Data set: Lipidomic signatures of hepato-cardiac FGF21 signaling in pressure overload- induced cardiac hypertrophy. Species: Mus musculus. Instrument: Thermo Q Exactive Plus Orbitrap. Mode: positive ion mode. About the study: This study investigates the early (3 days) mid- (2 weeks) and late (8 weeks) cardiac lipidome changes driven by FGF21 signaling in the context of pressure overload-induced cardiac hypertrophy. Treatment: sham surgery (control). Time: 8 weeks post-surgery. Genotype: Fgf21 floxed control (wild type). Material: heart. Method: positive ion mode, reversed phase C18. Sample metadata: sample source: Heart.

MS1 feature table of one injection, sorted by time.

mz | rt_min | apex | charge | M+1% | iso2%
256.191 | 0.19 | 3.6e5 | - | - | -
320.281 | 0.25 | 3.8e5 | - | - | -
284.197 | 0.25 | 3.2e5 | - | - | -
262.199 | 0.32 | 4.0e5 | - | - | -
224.187 | 0.34 | 3.3e5 | - | - | -
280.238 | 0.34 | 3.2e5 | - | - | -
236.184 | 0.38 | 3.9e5 | - | - | -
275.175 | 0.38 | 3.7e5 | - | - | -
304.202 | 0.41 | 3.2e5 | - | - | -
233.129 | 0.44 | 3.6e5 | - | - | -
248.187 | 0.47 | 3.2e5 | - | - | -
202.180 | 0.57 | 7.0e5 | - | - | -
256.191 | 0.57 | 3.9e5 | - | - | -
198.124 | 0.60 | 3.3e5 | - | - | -
170.066 | 0.63 | 9.2e5 | - | - | -
151.036 | 0.63 | 4.8e5 | - | - | -
184.082 | 0.66 | 1.0e6 | - | - | -
216.171 | 0.66 | 4.9e5 | - | - | -
308.197 | 0.66 | 3.5e5 | - | - | -
151.112 | 0.66 | 3.4e5 | - | - | -
249.215 | 0.72 | 4.7e5 | - | - | -
263.195 | 0.79 | 3.4e5 | - | - | -
262.155 | 0.82 | 3.7e5 | - | - | -
661.493 | 0.88 | 5.5e5 | - | - | -
557.399 | 0.91 | 7.8e5 | - | - | -
193.161 | 0.91 | 3.9e5 | - | - | -
158.137 | 0.91 | 3.3e5 | - | - | -
187.108 | 0.91 | 3.3e5 | - | - | -
307.213 | 0.94 | 4.2e5 | - | - | -
233.129 | 0.94 | 3.7e5 | - | - | -
279.182 | 1.01 | 4.2e5 | - | - | -
162.112 | 1.07 | 4.9e5 | - | - | -
262.155 | 1.10 | 3.9e5 | - | - | -
267.229 | 1.10 | 3.8e5 | - | - | -
163.087 | 1.10 | 3.6e5 | - | - | -
249.215 | 1.14 | 4.0e5 | - | - | -
209.201 | 1.16 | 3.5e5 | - | - | -
285.334 | 1.19 | 5.7e5 | - | - | -
317.234 | 1.19 | 3.5e5 | - | - | -
189.102 | 1.19 | 3.3e5 | - | - | -
661.493 | 1.22 | 3.1e5 | - | - | -
178.108 | 1.29 | 4.4e5 | - | - | -
236.140 | 1.29 | 3.8e5 | - | - | -
265.166 | 1.35 | 3.7e5 | - | - | -
216.171 | 1.39 | 4.0e5 | - | - | -
180.158 | 1.39 | 3.6e5 | - | - | -
151.112 | 1.39 | 3.4e5 | - | - | -
414.358 | 1.42 | 9.7e5 | - | - | -
321.254 | 1.45 | 3.6e5 | - | - | -
188.165 | 1.48 | 3.3e5 | - | - | -
193.161 | 1.48 | 3.2e5 | - | - | -
263.195 | 1.51 | 4.0e5 | - | - | -
245.194 | 1.51 | 3.8e5 | - | - | -
202.180 | 1.51 | 3.3e5 | - | - | -
214.163 | 1.51 | 3.2e5 | - | - | -
280.221 | 1.51 | 3.1e5 | - | - | -
189.103 | 1.54 | 3.2e5 | - | - | -
152.126 | 1.61 | 3.8e5 | - | - | -
307.202 | 1.61 | 3.6e5 | - | - | -
211.156 | 1.67 | 4.0e5 | - | - | -
186.168 | 1.67 | 3.3e5 | - | - | -
331.249 | 1.67 | 3.2e5 | - | - | -
265.210 | 1.70 | 5.6e5 | - | - | -
245.176 | 1.70 | 3.8e5 | - | - | -
285.334 | 1.70 | 3.2e5 | - | - | -
157.097 | 1.73 | 3.6e5 | - | - | -
183.169 | 1.73 | 3.5e5 | - | - | -
308.197 | 1.73 | 3.4e5 | - | - | -
228.150 | 1.76 | 3.4e5 | - | - | -
221.201 | 1.79 | 4.0e5 | - | - | -
209.201 | 1.79 | 3.1e5 | - | - | -
233.129 | 1.83 | 3.6e5 | - | - | -
256.166 | 1.86 | 3.3e5 | - | - | -
319.249 | 1.92 | 4.2e5 | - | - | -
198.197 | 1.92 | 4.1e5 | - | - | -
170.137 | 1.92 | 3.7e5 | - | - | -
280.238 | 1.92 | 3.6e5 | - | - | -
308.197 | 1.92 | 3.3e5 | - | - | -
180.158 | 1.96 | 3.9e5 | - | - | -
661.494 | 1.96 | 3.6e5 | - | - | -
238.199 | 1.96 | 3.2e5 | - | - | -
275.175 | 2.02 | 3.6e5 | - | - | -
870.551 | 2.04 | 4.6e5 | - | - | -
307.213 | 2.08 | 4.4e5 | - | - | -
321.276 | 2.08 | 4.0e5 | - | - | -
170.129 | 2.08 | 3.8e5 | - | - | -
263.139 | 2.08 | 3.5e5 | - | - | -
269.176 | 2.14 | 4.2e5 | - | - | -
283.238 | 2.14 | 3.9e5 | - | - | -
189.103 | 2.14 | 3.5e5 | - | - | -
238.180 | 2.14 | 3.2e5 | - | - | -
216.171 | 2.17 | 4.0e5 | - | - | -
159.121 | 2.21 | 3.8e5 | - | - | -
210.124 | 2.21 | 3.4e5 | - | - | -
168.121 | 2.21 | 3.4e5 | - | - | -
284.197 | 2.24 | 3.4e5 | - | - | -
263.195 | 2.27 | 3.6e5 | - | - | -
249.215 | 2.30 | 3.8e5 | - | - | -
256.166 | 2.33 | 3.4e5 | - | - | -
369.429 | 2.36 | 4.0e5 | - | - | -
198.197 | 2.36 | 3.3e5 | - | - | -
283.202 | 2.43 | 4.2e5 | - | - | -
151.112 | 2.43 | 3.5e5 | - | - | -
163.108 | 2.43 | 3.3e5 | - | - | -
265.210 | 2.46 | 5.2e5 | - | - | -
152.071 | 2.46 | 4.0e5 | - | - | -
265.166 | 2.52 | 4.4e5 | - | - | -
228.150 | 2.52 | 3.5e5 | - | - | -
275.175 | 2.56 | 3.9e5 | - | - | -
319.249 | 2.61 | 4.5e5 | - | - | -
162.112 | 2.64 | 6.2e5 | - | - | -
331.249 | 2.64 | 3.4e5 | - | - | -
216.171 | 2.77 | 6.0e5 | - | - | -
321.254 | 2.77 | 6.0e5 | - | - | -
239.158 | 2.77 | 6.0e5 | - | - | -
254.150 | 2.77 | 5.7e5 | - | - | -
159.113 | 2.77 | 5.6e5 | - | - | -
211.156 | 2.77 | 5.4e5 | - | - | -
295.260 | 2.77 | 5.2e5 | - | - | -
307.249 | 2.77 | 5.2e5 | - | - | -
202.119 | 2.77 | 5.1e5 | - | - | -
265.210 | 2.77 | 5.1e5 | - | - | -
310.224 | 2.77 | 5.0e5 | - | - | -
275.187 | 2.77 | 4.8e5 | - | - | -
340.394 | 2.77 | 4.8e5 | - | - | -
231.161 | 2.77 | 4.5e5 | - | - | -
187.108 | 2.77 | 4.4e5 | - | - | -
193.097 | 2.77 | 4.3e5 | - | - | -
308.197 | 2.77 | 4.3e5 | - | - | -
268.238 | 2.77 | 4.2e5 | - | - | -
245.176 | 2.77 | 4.0e5 | - | - | -
198.197 | 2.77 | 4.0e5 | - | - | -
186.128 | 2.77 | 4.0e5 | - | - | -
280.238 | 2.77 | 4.0e5 | - | - | -
313.212 | 2.77 | 3.9e5 | - | - | -
284.197 | 2.77 | 3.7e5 | - | - | -
298.213 | 2.81 | 3.5e5 | - | - | -
272.176 | 2.84 | 3.1e5 | - | - | -
197.184 | 2.87 | 3.1e5 | - | - | -
238.180 | 2.89 | 3.6e5 | - | - | -
259.165 | 2.99 | 4.0e5 | - | - | -
283.238 | 3.02 | 3.7e5 | - | - | -
159.121 | 3.02 | 3.4e5 | - | - | -
557.399 | 3.09 | 5.4e5 | - | - | -
307.202 | 3.09 | 4.2e5 | - | - | -
310.224 | 3.09 | 4.0e5 | - | - | -
189.103 | 3.09 | 3.7e5 | - | - | -
152.071 | 3.12 | 4.2e5 | - | - | -
221.201 | 3.12 | 3.8e5 | - | - | -
320.245 | 3.18 | 4.7e5 | - | - | -
543.384 | 3.18 | 4.1e5 | - | - | -
236.212 | 3.18 | 4.1e5 | - | - | -
267.229 | 3.21 | 4.4e5 | - | - | -
661.493 | 3.21 | 4.3e5 | - | - | -
338.342 | 3.21 | 4.1e5 | - | - | -
188.165 | 3.21 | 3.6e5 | - | - | -
280.238 | 3.21 | 3.4e5 | - | - | -
283.238 | 3.24 | 4.5e5 | - | - | -
151.112 | 3.27 | 4.0e5 | - | - | -
701.620 | 3.37 | 1.1e6 | - | - | -
304.202 | 3.37 | 4.2e5 | - | - | -
256.166 | 3.37 | 4.2e5 | - | - | -
193.161 | 3.37 | 4.0e5 | - | - | -
242.150 | 3.37 | 3.9e5 | - | - | -
180.158 | 3.43 | 3.9e5 | - | - | -
209.184 | 3.46 | 5.1e5 | - | - | -
163.087 | 3.46 | 5.1e5 | - | - | -
224.187 | 3.46 | 5.0e5 | - | - | -
307.213 | 3.46 | 4.2e5 | - | - | -
262.155 | 3.49 | 5.0e5 | - | - | -
202.180 | 3.49 | 4.1e5 | - | - | -
702.624 | 3.52 | 5.6e5 | - | - | -
263.195 | 3.52 | 4.1e5 | - | - | -
817.724 | 3.62 | 4.6e5 | - | - | -
241.166 | 3.62 | 4.6e5 | - | - | -
265.210 | 3.65 | 4.8e5 | - | - | -
230.186 | 3.65 | 4.7e5 | - | - | -
317.234 | 3.65 | 4.7e5 | - | - | -
186.128 | 3.65 | 4.6e5 | - | - | -
319.249 | 3.68 | 5.0e5 | - | - | -
281.222 | 3.71 | 5.1e5 | - | - | -
307.249 | 3.74 | 4.9e5 | - | - | -
170.137 | 3.77 | 4.9e5 | - | - | -
279.182 | 3.77 | 4.9e5 | - | - | -
340.394 | 3.80 | 5.9e5 | - | - | -
231.161 | 3.80 | 4.5e5 | - | - | -
320.281 | 3.80 | 4.3e5 | - | - | -
254.150 | 3.87 | 4.9e5 | - | - | -
183.157 | 3.87 | 4.6e5 | - | - | -
163.108 | 3.90 | 3.7e5 | - | - | -
162.113 | 3.93 | 7.0e5 | - | - | -
262.199 | 3.93 | 5.4e5 | - | - | -
283.238 | 3.93 | 4.8e5 | - | - | -
187.108 | 3.93 | 4.1e5 | - | - | -
242.150 | 3.93 | 3.7e5 | - | - | -
243.186 | 3.99 | 5.3e5 | - | - | -
193.097 | 3.99 | 4.1e5 | - | - | -
295.249 | 3.99 | 4.1e5 | - | - | -
235.189 | 3.99 | 3.9e5 | - | - | -
272.212 | 3.99 | 3.9e5 | - | - | -
